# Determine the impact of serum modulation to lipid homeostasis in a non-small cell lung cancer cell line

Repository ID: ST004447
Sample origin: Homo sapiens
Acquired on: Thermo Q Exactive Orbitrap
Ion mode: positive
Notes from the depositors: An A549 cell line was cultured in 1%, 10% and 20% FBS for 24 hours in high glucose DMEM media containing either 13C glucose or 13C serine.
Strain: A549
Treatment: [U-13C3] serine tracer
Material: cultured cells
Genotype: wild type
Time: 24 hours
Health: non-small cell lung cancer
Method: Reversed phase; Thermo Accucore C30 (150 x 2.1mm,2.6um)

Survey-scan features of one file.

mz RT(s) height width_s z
573.251 6 7.5e6 2 1
589.225 6 2.8e6 2 1
239.106 6 9.8e5 76 -
397.147 126 1.1e6 24 1
573.252 127 7.1e6 23 1
325.125 127 3.6e6 25 1
204.123 127 1.5e6 24 1
258.110 131 9.4e6 24 -
280.092 131 2.5e6 20 -
232.154 131 1.7e6 24 -
218.138 131 1.1e6 24 1
290.159 131 8.9e5 25 1
246.170 131 1.1e6 24 -
274.164 131 1.1e6 24 1
295.115 133 1.1e6 19 -
279.120 133 7.8e5 19 1
259.113 133 7.8e5 24 -
339.141 133 7.7e5 20 1
323.146 135 1.2e6 20 -
353.157 135 8.9e5 20 -
337.162 135 8.8e5 21 -
589.226 136 2.9e6 31 -
325.162 136 1.1e6 21 1
311.146 136 1.0e6 21 1
425.214 136 7.7e5 23 1
367.172 137 1.0e6 23 1
381.188 137 1.0e6 21 1
341.157 137 9.7e5 21 1
376.233 137 9.0e5 32 -
369.188 137 8.4e5 23 -
334.186 138 1.3e6 26 -
318.191 139 1.8e6 29 1
336.201 139 1.0e6 31 -
339.120 139 7.9e5 24 1
357.131 142 9.1e5 27 -
341.099 142 8.5e5 38 -
383.146 142 7.7e5 29 -
362.217 142 2.0e6 33 1
346.222 144 7.7e5 32 -
378.212 148 1.8e6 40 -
399.141 149 1.1e6 34 1
274.274 162 2.2e6 37 -
304.300 175 3.7e6 52 1
267.172 210 1.4e6 42 -
332.331 242 2.1e6 58 1
487.355 284 1.1e6 46 1
315.174 285 1.2e6 44 1
496.340 358 5.6e6 50 1
522.355 391 1.8e6 58 1
515.387 459 2.1e6 44 1
525.374 574 2.6e6 34 1
524.371 578 8.8e6 34 -
408.308 657 9.0e5 27 -
431.384 660 7.9e5 25 1
543.418 688 1.8e6 26 1
228.195 709 9.3e5 21 -
408.308 709 7.9e5 20 1
244.190 711 8.6e5 20 1
431.384 711 9.0e5 20 -
628.194 762 8.2e5 135 -
436.341 775 4.9e6 16 1
454.292 775 8.2e5 14 1
391.283 775 4.4e7 15 1
413.265 775 1.7e7 17 1
798.587 775 8.9e6 10 1
429.239 775 4.5e6 17 1
819.516 775 1.9e6 10 1
803.542 776 1.1e7 12 1
209.080 776 1.7e6 14 -
573.251 832 2.7e6 2 1
702.213 832 1.1e6 51 -
589.225 832 7.8e5 2 1
326.341 857 1.2e6 9 1
298.310 859 1.1e6 11 1
312.326 862 1.7e7 10 1
368.424 864 9.1e5 83 1
338.341 890 3.5e7 11 1
360.323 890 5.0e6 11 1
355.368 890 1.6e6 11 1
321.314 890 1.0e6 11 1
383.399 890 9.4e5 11 -
675.675 891 3.8e6 7 1
697.657 891 9.9e5 7 1
326.341 892 1.3e6 9 1
774.280 892 1.2e6 8 1
776.232 893 1.4e6 23 1
728.522 896 1.5e6 11 1
884.544 904 5.8e6 8 1
889.498 904 8.3e5 9 1
385.273 904 8.2e5 8 1
340.356 922 1.9e6 8 1
776.579 939 8.7e5 8 1
696.474 941 9.7e5 10 1
850.251 946 1.7e6 12 1
679.448 946 1.5e6 6 1
680.522 958 8.1e6 11 1
706.538 967 5.8e6 11 1
780.539 967 9.0e5 17 1
702.505 970 8.0e5 23 1
429.372 971 4.1e6 6 1
469.365 971 1.5e6 5 1
838.559 975 2.0e6 8 1
697.524 975 1.2e6 8 1
675.543 976 1.3e7 9 1
778.537 976 2.9e6 15 1
791.307 976 1.0e6 5 1
728.522 976 1.2e6 44 -
1373.825 980 8.8e5 6 1
678.506 981 2.5e7 10 1
700.488 981 1.4e6 10 1
804.553 986 5.2e6 15 1
701.559 987 2.3e7 9 1
723.540 987 2.3e6 8 1
710.614 988 9.1e6 8 1
732.596 988 8.2e5 8 1
924.269 989 2.3e6 9 1
854.568 989 2.1e6 8 1
704.522 990 3.7e7 21 1
726.503 990 2.3e6 19 1
366.372 991 1.1e6 20 1
531.407 994 1.4e6 16 1
694.538 994 1.1e6 10 1
754.537 997 6.4e6 10 1
340.356 998 1.1e6 8 1
830.568 1004 2.5e6 12 1
677.558 1004 1.3e6 8 1
855.652 1005 2.3e6 6 1
730.537 1006 3.8e7 27 1
752.519 1007 2.1e6 24 1
857.587 1009 1.6e6 10 1
856.584 1011 3.4e6 9 -
711.540 1012 1.0e6 8 1
689.558 1012 1.3e7 9 1
738.505 1013 1.4e6 6 1
692.522 1016 1.1e7 10 1
902.574 1016 1.2e6 8 1
538.161 1016 9.2e5 18 1
536.165 1018 3.8e6 19 1
818.568 1018 9.4e5 10 1
780.553 1022 4.7e7 9 1
802.534 1022 2.7e6 9 1
715.581 1024 1.1e6 6 1
693.599 1025 2.2e6 6 1
998.287 1026 2.4e6 7 1
325.125 1027 1.0e6 271 -
664.527 1028 3.6e6 12 1
768.553 1028 2.5e6 10 1
882.600 1028 8.4e5 13 1
723.569 1031 1.3e7 9 1
738.506 1032 2.8e6 6 1
740.516 1032 1.6e6 9 -
718.537 1034 1.7e7 21 1
690.542 1034 2.1e6 17 -
734.568 1034 1.1e6 10 1
794.568 1034 4.6e6 14 1
239.105 1034 1.8e6 187 -
764.522 1035 5.0e6 7 1
696.495 1038 7.8e5 6 -
745.556 1039 6.7e6 19 1
778.534 1040 1.5e6 10 1
752.519 1041 1.7e6 9 1
681.521 1041 1.5e6 6 1
756.552 1041 2.6e7 13 1
744.552 1041 1.4e7 20 -
828.549 1041 4.3e6 10 1
691.546 1041 8.7e5 17 1
770.567 1042 5.8e6 16 1
725.554 1042 2.3e7 9 1
808.574 1042 1.5e7 10 -
741.528 1043 1.7e6 9 1
776.578 1043 9.4e5 7 1
703.574 1044 3.4e8 8 1
806.567 1044 9.7e7 10 1
706.537 1047 3.8e8 9 1
832.583 1047 4.6e7 10 1
728.518 1047 1.6e7 7 1
858.598 1047 2.1e6 14 1
854.564 1047 1.4e6 11 1
744.492 1048 1.9e6 8 -
757.572 1049 1.4e6 6 -
764.556 1050 6.2e6 8 1
706.577 1051 7.5e6 5 -
565.528 1051 1.2e6 6 1
731.039 1051 7.7e5 6 -
525.536 1051 5.3e6 6 1
543.546 1052 7.8e6 6 1
754.534 1053 2.9e7 16 1
738.643 1053 6.3e6 7 1
743.542 1053 1.8e6 7 2
822.520 1053 7.8e5 16 1
732.553 1054 8.1e8 17 1
770.507 1054 3.1e6 18 1
790.571 1054 2.5e6 10 1
764.519 1054 7.1e6 6 1
729.590 1057 4.8e6 7 1
805.552 1057 3.7e6 8 -
1072.304 1058 2.1e6 6 1
769.051 1058 8.5e5 9 2
678.542 1058 1.1e6 9 1
757.054 1058 9.7e5 14 1
